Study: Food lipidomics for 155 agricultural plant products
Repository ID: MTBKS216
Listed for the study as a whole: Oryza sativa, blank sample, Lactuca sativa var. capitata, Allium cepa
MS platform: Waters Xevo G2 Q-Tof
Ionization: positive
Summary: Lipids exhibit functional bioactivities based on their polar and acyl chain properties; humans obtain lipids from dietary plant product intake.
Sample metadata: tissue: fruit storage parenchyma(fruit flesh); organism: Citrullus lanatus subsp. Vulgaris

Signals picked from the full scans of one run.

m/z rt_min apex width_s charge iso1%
874.651 6.79 3.0e2 3 - -
871.692 6.79 2.9e2 3 - -
666.670 6.79 5.2e2 2 1 30
580.457 6.80 8.0e2 4 - -
450.354 6.80 6.1e2 1 - -
880.657 6.80 5.5e2 2 - -
468.373 6.80 3.2e2 4 - -
167.038 6.80 4.3e2 1 - -
552.433 6.81 7.8e2 6 - -
1057.782 6.81 4.0e2 5 - -
758.546 6.81 3.7e2 1 - -
789.613 6.81 3.4e2 2 - -
1052.863 6.81 5.6e2 4 - -
338.344 6.81 5.2e2 3 - -
872.631 6.81 4.8e2 3 - -
863.754 6.81 4.8e2 2 - -
873.722 6.81 4.7e2 3 - -
450.362 6.81 4.3e2 3 - -
784.591 6.81 3.3e2 2 - -
690.507 6.81 3.0e2 2 - -
984.761 6.82 4.3e2 3 - -
927.698 6.82 4.2e2 3 - -
114.094 6.82 6.7e2 7 - -
914.779 6.82 4.1e2 5 - -
862.739 6.82 3.0e2 5 - -
870.690 6.83 7.0e2 6 - -
881.666 6.83 6.6e2 5 1 44
580.464 6.84 9.1e2 5 1 50
1464.975 6.84 5.0e2 4 - -
873.680 6.84 3.8e2 4 - -
167.035 6.84 3.6e2 2 - -
427.373 6.85 6.9e2 3 - -
149.025 6.86 9.9e2 17 - -
760.586 6.86 6.2e2 2 - -
596.495 6.86 5.8e2 4 - -
207.163 6.86 4.7e2 2 - -
114.091 6.86 4.2e2 5 - -
714.489 6.86 3.0e2 2 - -
190.964 6.87 4.8e2 3 - -
171.133 6.87 3.7e2 4 - -
1464.995 6.87 9.0e2 6 - -
927.715 6.87 5.1e2 2 1 73
1078.848 6.87 3.9e2 2 1 102
156.137 6.87 3.9e2 6 - -
982.774 6.87 3.4e2 2 - -
784.596 6.87 3.2e2 2 - -
151.122 6.88 5.2e2 6 - -
655.534 6.88 4.5e2 2 - -
789.600 6.88 4.1e2 1 - -
279.159 6.88 4.0e2 4 - -
907.255 6.88 7.0e2 4 - -
906.257 6.89 7.5e2 4 - -
1465.984 6.89 6.9e2 4 - -
909.247 6.89 3.5e2 3 - -
207.158 6.89 3.3e2 2 - -
129.104 6.89 6.9e2 4 - -
594.458 6.89 5.9e2 1 - -
301.222 6.89 3.5e2 7 - -
784.584 6.89 4.4e2 1 - -
982.751 6.90 3.3e2 2 - -
137.108 6.90 3.0e2 3 - -
449.333 6.90 2.9e2 1 - -
886.708 6.90 4.4e2 5 - -
758.574 6.90 4.0e2 3 - -
129.100 6.90 3.2e2 2 - -
151.124 6.91 6.5e2 6 - -
788.606 6.91 4.6e2 3 - -
887.751 6.91 3.8e2 2 - -
213.151 6.91 3.6e2 3 - -
338.341 6.92 5.5e2 3 - -
392.285 6.92 5.3e2 7 - -
688.495 6.92 4.9e2 1 - -
125.107 6.92 3.4e2 4 - -
128.108 6.92 9.6e2 3 - -
552.436 6.92 5.1e2 4 - -
860.707 6.92 4.9e2 4 - -
926.707 6.92 8.0e2 2 - -
786.606 6.93 6.5e2 3 - -
207.159 6.93 3.6e2 2 - -
553.435 6.93 9.6e2 4 - -
580.457 6.93 8.9e2 3 - -
654.532 6.93 4.8e2 2 - -
1465.983 6.93 4.5e2 2 1 44
436.341 6.93 3.5e2 1 - -
156.136 6.94 4.2e2 2 - -
655.548 6.94 4.2e2 3 - -
865.638 6.94 4.1e2 2 - -
339.342 6.94 3.6e2 2 - -
864.635 6.94 3.5e2 2 - -
582.462 6.94 3.0e2 2 - -
580.470 6.94 1.0e3 3 - -
886.727 6.94 5.2e2 2 1 62
167.031 6.94 3.1e2 2 - -
761.574 6.95 5.7e2 3 - -
830.650 6.95 3.3e2 2 1 62
690.510 6.95 3.0e2 3 - -
569.450 6.96 5.3e2 2 - -
183.104 6.96 3.5e2 2 - -
537.440 6.96 3.5e2 3 - -
111.093 6.96 3.2e2 7 - -
